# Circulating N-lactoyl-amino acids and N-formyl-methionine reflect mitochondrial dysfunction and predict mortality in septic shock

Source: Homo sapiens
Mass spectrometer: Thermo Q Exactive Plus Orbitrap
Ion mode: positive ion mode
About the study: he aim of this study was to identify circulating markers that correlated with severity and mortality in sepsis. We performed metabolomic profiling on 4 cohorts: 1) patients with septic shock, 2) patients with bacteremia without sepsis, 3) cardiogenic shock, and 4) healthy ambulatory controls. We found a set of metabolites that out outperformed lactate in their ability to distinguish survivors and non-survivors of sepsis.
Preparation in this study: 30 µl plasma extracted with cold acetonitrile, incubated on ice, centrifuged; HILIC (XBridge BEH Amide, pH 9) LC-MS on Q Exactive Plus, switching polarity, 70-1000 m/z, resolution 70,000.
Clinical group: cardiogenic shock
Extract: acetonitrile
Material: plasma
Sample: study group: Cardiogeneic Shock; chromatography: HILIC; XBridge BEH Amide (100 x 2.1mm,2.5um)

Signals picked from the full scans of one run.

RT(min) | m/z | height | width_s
5.62 | 526.772 | 1.8e5 | 15
5.62 | 510.740 | 1.7e5 | 15
5.62 | 473.807 | 1.2e5 | 13
5.62 | 178.865 | 1.1e5 | 13
5.62 | 634.760 | 9.7e4 | 6
5.64 | 232.842 | 8.0e5 | 10
5.64 | 276.831 | 6.4e5 | 9
5.64 | 118.061 | 5.7e5 | 7
5.64 | 376.787 | 5.3e5 | 9
5.64 | 178.951 | 5.3e5 | 6
5.64 | 412.764 | 4.5e5 | 9
5.64 | 210.122 | 3.6e5 | 5
5.64 | 276.928 | 2.7e5 | 5
5.64 | 278.829 | 1.8e5 | 9
5.64 | 205.085 | 1.6e5 | 5
5.64 | 370.754 | 1.6e5 | 8
5.64 | 670.716 | 1.5e5 | 14
5.64 | 338.832 | 1.5e5 | 7
5.64 | 476.762 | 1.4e5 | 18
5.64 | 514.699 | 1.1e5 | 5
5.64 | 111.055 | 8.8e4 | 9
5.64 | 100.112 | 8.8e4 | 13
5.64 | 574.720 | 8.3e4 | 6
5.64 | 87.055 | 7.7e4 | 6
5.64 | 536.764 | 7.4e4 | 6
5.66 | 414.743 | 1.9e5 | 8
5.66 | 378.785 | 1.8e5 | 8
5.66 | 175.108 | 1.7e5 | 8
5.66 | 416.741 | 1.1e5 | 6
5.68 | 323.217 | 8.0e5 | 5
5.68 | 233.933 | 2.3e5 | 5
5.68 | 197.975 | 2.3e5 | 6
5.68 | 234.840 | 2.2e5 | 9
5.68 | 476.743 | 2.1e5 | 7
5.68 | 576.699 | 1.7e5 | 6
5.68 | 116.107 | 1.4e5 | 6
5.68 | 478.741 | 1.2e5 | 7
5.68 | 372.751 | 8.6e4 | 6
5.70 | 172.166 | 8.4e5 | 5
5.70 | 102.055 | 8.4e5 | 7
5.70 | 163.110 | 6.0e5 | 5
5.70 | 74.060 | 5.9e5 | 7
5.70 | 355.011 | 5.7e5 | 6
5.70 | 102.091 | 5.6e5 | 8
5.70 | 170.092 | 5.5e5 | 13
5.70 | 222.940 | 4.9e5 | 5
5.70 | 132.102 | 4.5e5 | 6
5.70 | 103.039 | 3.9e5 | 5
5.70 | 111.148 | 3.3e5 | 5
5.70 | 392.967 | 3.3e5 | 5
5.70 | 81.045 | 3.0e5 | 4
5.70 | 260.896 | 2.3e5 | 5
5.70 | 246.237 | 1.8e5 | 5
5.70 | 194.117 | 1.2e5 | 6
5.70 | 72.081 | 1.1e5 | 7
5.70 | 85.028 | 1.1e5 | 5
5.72 | 83.060 | 8.3e5 | 5
5.72 | 118.086 | 6.2e5 | 5
5.72 | 124.087 | 1.6e5 | 9
5.72 | 229.155 | 1.5e5 | 5
5.72 | 97.040 | 9.5e4 | 7
5.74 | 162.899 | 8.4e5 | 3
5.74 | 151.048 | 7.0e5 | 5
5.74 | 351.159 | 6.4e5 | 15
5.74 | 113.029 | 5.6e5 | 6
5.74 | 126.037 | 3.8e5 | 13
5.74 | 139.098 | 3.6e5 | 6
5.76 | 98.058 | 6.2e5 | 6
5.76 | 122.964 | 5.4e5 | 6
5.76 | 125.021 | 4.1e5 | 7
5.76 | 361.019 | 2.5e5 | 6
5.76 | 270.956 | 2.2e5 | 6
5.76 | 246.033 | 2.0e5 | 7
5.78 | 137.029 | 8.1e5 | 6
5.78 | 104.986 | 8.0e5 | 15
5.78 | 472.939 | 7.5e5 | 7
5.78 | 307.970 | 7.5e5 | 6
5.78 | 202.006 | 6.8e5 | 6
5.78 | 241.998 | 6.7e5 | 6
5.78 | 391.980 | 6.5e5 | 6
5.78 | 275.154 | 6.1e5 | 8
5.78 | 554.942 | 5.9e5 | 8
5.78 | 128.948 | 5.9e5 | 5
5.78 | 636.945 | 5.5e5 | 8
5.78 | 473.983 | 4.6e5 | 6
5.78 | 628.958 | 4.4e5 | 7
5.78 | 186.981 | 4.4e5 | 15
5.78 | 134.019 | 4.3e5 | 6
5.78 | 669.958 | 4.0e5 | 7
5.78 | 722.942 | 4.0e5 | 7
5.78 | 546.955 | 3.9e5 | 8
5.78 | 800.950 | 3.6e5 | 7
5.78 | 681.940 | 3.1e5 | 14
5.78 | 792.963 | 2.9e5 | 10
5.78 | 328.035 | 2.7e5 | 11
5.78 | 267.101 | 2.3e5 | 7
5.78 | 799.988 | 2.0e5 | 7
5.80 | 694.986 | 7.2e5 | 9
5.80 | 75.444 | 6.8e5 | 5
5.80 | 575.976 | 6.7e5 | 8
5.80 | 614.027 | 6.0e5 | 6
5.80 | 612.020 | 5.9e5 | 6
5.80 | 555.985 | 5.7e5 | 5
5.80 | 140.082 | 5.3e5 | 12
5.80 | 696.030 | 5.1e5 | 6
5.80 | 576.498 | 5.0e5 | 6
5.80 | 718.947 | 5.0e5 | 6
5.80 | 389.973 | 4.8e5 | 5
5.80 | 105.003 | 4.5e5 | 7
5.80 | 553.979 | 4.4e5 | 5
5.80 | 616.977 | 3.9e5 | 10
5.80 | 244.954 | 3.8e5 | 20
5.80 | 637.988 | 3.7e5 | 8
5.80 | 269.049 | 3.7e5 | 29
5.80 | 776.989 | 3.6e5 | 13
5.80 | 657.979 | 3.5e5 | 7
5.80 | 778.032 | 3.4e5 | 7
5.80 | 257.143 | 3.2e5 | 6
5.80 | 436.012 | 2.9e5 | 13
5.80 | 558.936 | 2.6e5 | 7
5.80 | 547.476 | 2.3e5 | 8
5.80 | 635.982 | 2.0e5 | 7
5.80 | 301.035 | 1.6e5 | 13
5.82 | 534.975 | 4.5e5 | 7
5.82 | 266.097 | 4.4e5 | 9
5.82 | 727.436 | 4.0e5 | 7
5.82 | 84.555 | 3.9e5 | 7
5.82 | 920.463 | 3.4e5 | 10
5.82 | 850.441 | 3.3e5 | 28
5.82 | 517.934 | 2.6e5 | 7
5.82 | 504.887 | 2.2e5 | 8
5.82 | 780.983 | 2.0e5 | 7
5.82 | 474.000 | 1.5e5 | 7
5.82 | 269.039 | 1.5e5 | 11
5.83 | 937.003 | 7.1e5 | 7
5.83 | 773.498 | 6.4e5 | 9
5.83 | 960.964 | 5.7e5 | 16
5.83 | 949.484 | 5.0e5 | 7
5.83 | 989.984 | 4.8e5 | 10
5.83 | 587.956 | 3.5e5 | 9
5.83 | 710.961 | 3.3e5 | 6
5.83 | 698.980 | 2.7e5 | 11
5.83 | 829.002 | 2.5e5 | 7
5.83 | 843.519 | 2.2e5 | 15
5.83 | 135.003 | 2.1e5 | 30
5.83 | 143.154 | 1.9e5 | 6
5.83 | 108.249 | 1.8e5 | 17
5.85 | 703.475 | 8.4e5 | 16
5.85 | 228.022 | 7.6e5 | 31
5.85 | 75.444 | 7.4e5 | 9
5.85 | 720.015 | 7.0e5 | 10
5.85 | 802.018 | 6.0e5 | 9
5.85 | 896.002 | 5.9e5 | 11
5.85 | 797.459 | 5.9e5 | 8
5.85 | 638.012 | 5.5e5 | 9
5.85 | 826.480 | 5.5e5 | 11
5.85 | 884.021 | 5.1e5 | 8
5.85 | 622.976 | 4.9e5 | 31
5.85 | 814.501 | 4.5e5 | 8
5.85 | 78.106 | 4.2e5 | 10
5.85 | 679.514 | 4.2e5 | 10
5.85 | 662.975 | 4.1e5 | 11
5.85 | 251.983 | 3.9e5 | 30
5.85 | 87.218 | 3.0e5 | 11
5.85 | 524.953 | 2.5e5 | 20
5.85 | 93.667 | 2.3e5 | 14
5.85 | 87.748 | 2.1e5 | 28
5.85 | 253.974 | 1.5e5 | 15
5.87 | 582.994 | 5.1e5 | 17
5.87 | 978.003 | 5.1e5 | 7
5.87 | 908.483 | 4.8e5 | 11
5.87 | 756.958 | 2.9e5 | 13
5.87 | 498.969 | 2.7e5 | 6
5.87 | 251.136 | 2.6e5 | 5
5.87 | 640.939 | 2.5e5 | 10
5.87 | 761.516 | 2.5e5 | 6
5.89 | 229.155 | 4.9e5 | 7
5.89 | 552.971 | 3.1e5 | 8
5.89 | 371.020 | 2.9e5 | 8
5.89 | 839.980 | 2.8e5 | 6
5.89 | 433.044 | 2.4e5 | 9
5.89 | 770.960 | 2.4e5 | 17
5.89 | 973.445 | 2.3e5 | 8
5.89 | 551.952 | 2.2e5 | 8
5.91 | 128.948 | 8.2e5 | 14
5.91 | 611.013 | 7.1e5 | 5
5.91 | 529.010 | 6.0e5 | 6
5.91 | 207.014 | 5.9e5 | 7
5.91 | 789.021 | 5.3e5 | 6
5.91 | 377.028 | 4.7e5 | 6
5.91 | 867.481 | 4.5e5 | 15
5.91 | 652.014 | 4.5e5 | 6
5.91 | 663.995 | 4.1e5 | 6
5.91 | 664.997 | 3.3e5 | 14
5.91 | 101.071 | 2.9e5 | 7
5.91 | 745.622 | 1.8e5 | 29
5.93 | 543.014 | 8.3e5 | 6
5.93 | 540.991 | 7.8e5 | 6
5.93 | 847.064 | 7.2e5 | 6
5.93 | 581.992 | 6.6e5 | 6
5.93 | 104.980 | 6.5e5 | 8
5.93 | 693.016 | 5.3e5 | 6
5.93 | 268.948 | 5.3e5 | 20
5.93 | 253.015 | 5.1e5 | 7
5.93 | 593.972 | 4.9e5 | 5
5.93 | 734.017 | 4.5e5 | 6
5.93 | 105.028 | 4.2e5 | 13
5.93 | 523.097 | 4.1e5 | 5
5.93 | 105.004 | 4.0e5 | 17
5.93 | 891.443 | 3.7e5 | 13
5.93 | 929.066 | 3.6e5 | 7
5.93 | 459.030 | 3.6e5 | 7
5.93 | 687.103 | 3.6e5 | 5
5.93 | 871.024 | 3.3e5 | 5
5.93 | 757.979 | 3.3e5 | 6
5.93 | 499.989 | 3.2e5 | 6
5.93 | 518.015 | 3.0e5 | 13
5.93 | 747.000 | 2.5e5 | 10
5.93 | 716.976 | 2.4e5 | 6
5.93 | 123.053 | 2.2e5 | 6
5.93 | 187.024 | 1.9e5 | 21
5.93 | 102.055 | 1.4e5 | 12
5.95 | 104.984 | 3.5e5 | 26
5.95 | 123.003 | 2.1e5 | 14
5.95 | 400.989 | 2.1e5 | 6
5.97 | 478.025 | 5.5e5 | 7
5.97 | 481.035 | 5.3e5 | 8
5.97 | 809.440 | 5.0e5 | 17
5.97 | 282.043 | 4.7e5 | 13
5.97 | 78.107 | 3.0e5 | 9
5.97 | 446.049 | 2.1e5 | 12
5.97 | 645.041 | 2.1e5 | 6
5.99 | 232.016 | 7.0e5 | 7
5.99 | 399.033 | 6.6e5 | 8
5.99 | 106.050 | 5.8e5 | 8
5.99 | 105.000 | 4.5e5 | 17
5.99 | 257.009 | 4.3e5 | 8
5.99 | 563.038 | 3.7e5 | 7
5.99 | 110.071 | 3.3e5 | 13
5.99 | 253.999 | 3.3e5 | 12
5.99 | 422.994 | 3.0e5 | 8
5.99 | 610.055 | 2.2e5 | 8
5.99 | 592.004 | 1.9e5 | 5
5.99 | 665.993 | 1.7e5 | 6
5.99 | 106.971 | 1.6e5 | 29
5.99 | 152.020 | 1.6e5 | 6
6.01 | 340.991 | 5.7e5 | 7
6.01 | 505.036 | 1.7e5 | 6
6.01 | 751.005 | 1.5e5 | 6
6.03 | 168.099 | 7.6e5 | 6
6.03 | 296.065 | 5.9e5 | 6
6.03 | 133.061 | 5.5e5 | 8
6.03 | 155.043 | 5.3e5 | 8
6.03 | 396.022 | 3.2e5 | 8
6.03 | 587.038 | 2.0e5 | 5
6.03 | 80.948 | 1.8e5 | 28
6.03 | 459.947 | 1.8e5 | 17
6.03 | 99.055 | 1.1e5 | 7
6.05 | 873.901 | 5.9e5 | 15
6.05 | 259.027 | 5.4e5 | 6
6.05 | 250.102 | 4.8e5 | 6
6.05 | 341.031 | 4.3e5 | 8
6.05 | 542.927 | 4.0e5 | 22
6.05 | 423.033 | 2.2e5 | 8
6.05 | 915.403 | 1.8e5 | 9
6.05 | 481.915 | 1.7e5 | 17
6.05 | 610.851 | 1.6e5 | 10
6.06 | 239.064 | 7.3e5 | 5
6.06 | 283.027 | 5.3e5 | 5
6.06 | 522.429 | 3.4e5 | 26
6.06 | 365.031 | 2.9e5 | 6
6.06 | 803.877 | 2.8e5 | 7
6.06 | 391.997 | 1.5e5 | 8
6.06 | 488.942 | 1.2e5 | 9
6.08 | 709.894 | 6.0e5 | 12
6.08 | 727.938 | 4.8e5 | 31
6.08 | 105.004 | 4.1e5 | 16
6.08 | 187.009 | 2.9e5 | 16
6.08 | 762.876 | 2.7e5 | 8
6.08 | 128.962 | 2.3e5 | 28
6.08 | 856.860 | 2.2e5 | 14
6.10 | 148.060 | 8.3e5 | 6
6.10 | 574.910 | 7.0e5 | 20
6.10 | 140.068 | 4.1e5 | 31
6.10 | 545.889 | 3.2e5 | 14
6.10 | 598.871 | 2.9e5 | 10
6.10 | 774.856 | 2.0e5 | 8
6.12 | 384.072 | 7.4e5 | 7
6.12 | 296.009 | 7.1e5 | 6
6.12 | 176.103 | 6.6e5 | 7
6.12 | 302.069 | 6.3e5 | 5
6.12 | 214.056 | 6.0e5 | 8
6.12 | 159.076 | 4.7e5 | 5
6.12 | 128.960 | 4.0e5 | 32
6.12 | 451.905 | 3.6e5 | 12
6.12 | 548.078 | 3.5e5 | 7
6.12 | 680.874 | 3.4e5 | 17
6.12 | 844.880 | 3.1e5 | 17
6.12 | 378.011 | 3.1e5 | 6
6.12 | 698.416 | 2.8e5 | 22
6.12 | 466.075 | 2.5e5 | 5
6.12 | 897.863 | 1.8e5 | 6
6.12 | 269.146 | 1.7e5 | 9
6.12 | 136.021 | 1.4e5 | 13
6.14 | 656.913 | 8.3e5 | 17
6.14 | 646.911 | 5.9e5 | 16
6.14 | 791.898 | 4.6e5 | 23
6.14 | 264.119 | 4.2e5 | 6
6.14 | 182.115 | 4.2e5 | 7
6.14 | 563.431 | 3.7e5 | 10
6.14 | 439.925 | 3.5e5 | 31
6.14 | 378.062 | 3.3e5 | 6
6.14 | 534.409 | 2.6e5 | 15
6.14 | 630.081 | 2.2e5 | 5
6.14 | 296.918 | 1.8e5 | 7
6.14 | 815.859 | 1.7e5 | 5
6.14 | 705.955 | 1.5e5 | 10
6.16 | 615.911 | 6.6e5 | 25
6.16 | 104.978 | 5.2e5 | 17
6.16 | 212.972 | 5.0e5 | 30
6.16 | 105.009 | 5.0e5 | 7
6.16 | 104.998 | 4.5e5 | 13
6.16 | 333.955 | 4.4e5 | 18
6.16 | 268.970 | 4.3e5 | 8
6.16 | 226.999 | 3.8e5 | 16
6.16 | 768.438 | 3.8e5 | 9
6.16 | 268.935 | 3.6e5 | 8
6.16 | 606.955 | 2.7e5 | 29
6.16 | 996.905 | 2.7e5 | 20
6.16 | 308.990 | 2.6e5 | 20
6.16 | 868.957 | 2.3e5 | 20
6.16 | 721.875 | 2.2e5 | 14
6.16 | 186.959 | 2.2e5 | 14
6.16 | 648.890 | 2.0e5 | 14
6.16 | 788.935 | 1.7e5 | 14
6.18 | 660.963 | 8.2e5 | 22
6.18 | 662.474 | 7.5e5 | 8
6.18 | 518.965 | 7.4e5 | 21
6.18 | 510.449 | 7.4e5 | 10
6.18 | 602.922 | 6.3e5 | 17
6.18 | 902.922 | 5.7e5 | 17
6.18 | 278.943 | 4.7e5 | 23
6.18 | 780.419 | 3.6e5 | 14
6.18 | 903.424 | 2.4e5 | 21
6.18 | 616.413 | 2.4e5 | 16
6.18 | 554.999 | 2.1e5 | 26
6.18 | 862.421 | 2.1e5 | 25
6.18 | 874.401 | 1.8e5 | 17
6.18 | 108.249 | 1.4e5 | 6
6.18 | 80.769 | 1.2e5 | 13
6.20 | 907.981 | 7.9e5 | 6
6.20 | 756.458 | 7.0e5 | 6
6.20 | 785.478 | 6.7e5 | 6
6.20 | 633.453 | 6.5e5 | 29
6.20 | 551.450 | 6.3e5 | 29
6.20 | 931.942 | 6.3e5 | 8
6.20 | 896.001 | 5.9e5 | 5
6.20 | 802.017 | 5.8e5 | 5
6.20 | 984.925 | 5.7e5 | 10
6.20 | 826.480 | 5.7e5 | 6
6.20 | 728.914 | 5.5e5 | 18
6.20 | 720.014 | 5.3e5 | 6
6.20 | 187.007 | 5.2e5 | 20
6.20 | 742.966 | 5.0e5 | 8
6.20 | 943.924 | 4.7e5 | 7
6.20 | 810.916 | 4.4e5 | 15
6.20 | 739.416 | 4.2e5 | 13
6.20 | 78.106 | 4.2e5 | 7
6.20 | 704.979 | 4.0e5 | 7
6.20 | 814.499 | 3.7e5 | 5
6.20 | 684.924 | 3.7e5 | 18
6.20 | 773.497 | 3.4e5 | 5
6.20 | 744.977 | 3.3e5 | 10
6.20 | 664.996 | 3.1e5 | 8
6.20 | 560.981 | 3.1e5 | 7
6.20 | 442.949 | 2.8e5 | 9
6.20 | 87.218 | 2.8e5 | 5
6.20 | 657.414 | 2.7e5 | 15
6.20 | 786.984 | 2.6e5 | 6
6.20 | 884.019 | 2.6e5 | 6
6.20 | 949.482 | 2.6e5 | 5
6.20 | 706.932 | 2.6e5 | 16
6.20 | 688.959 | 2.4e5 | 14
6.20 | 821.419 | 2.0e5 | 20
6.20 | 434.984 | 1.9e5 | 26
6.20 | 187.080 | 1.9e5 | 15
6.20 | 93.667 | 1.8e5 | 5
6.20 | 71.657 | 1.7e5 | 14
6.20 | 493.408 | 1.5e5 | 6
6.20 | 128.970 | 1.5e5 | 13
6.20 | 96.329 | 1.4e5 | 5
6.20 | 84.963 | 1.4e5 | 8
6.22 | 861.920 | 6.9e5 | 15
6.22 | 147.022 | 6.6e5 | 32
6.22 | 914.902 | 6.2e5 | 17
6.22 | 645.434 | 5.6e5 | 10
6.22 | 786.953 | 5.4e5 | 31
6.22 | 838.460 | 5.0e5 | 8
6.22 | 855.000 | 4.9e5 | 6
6.22 | 879.462 | 4.7e5 | 8
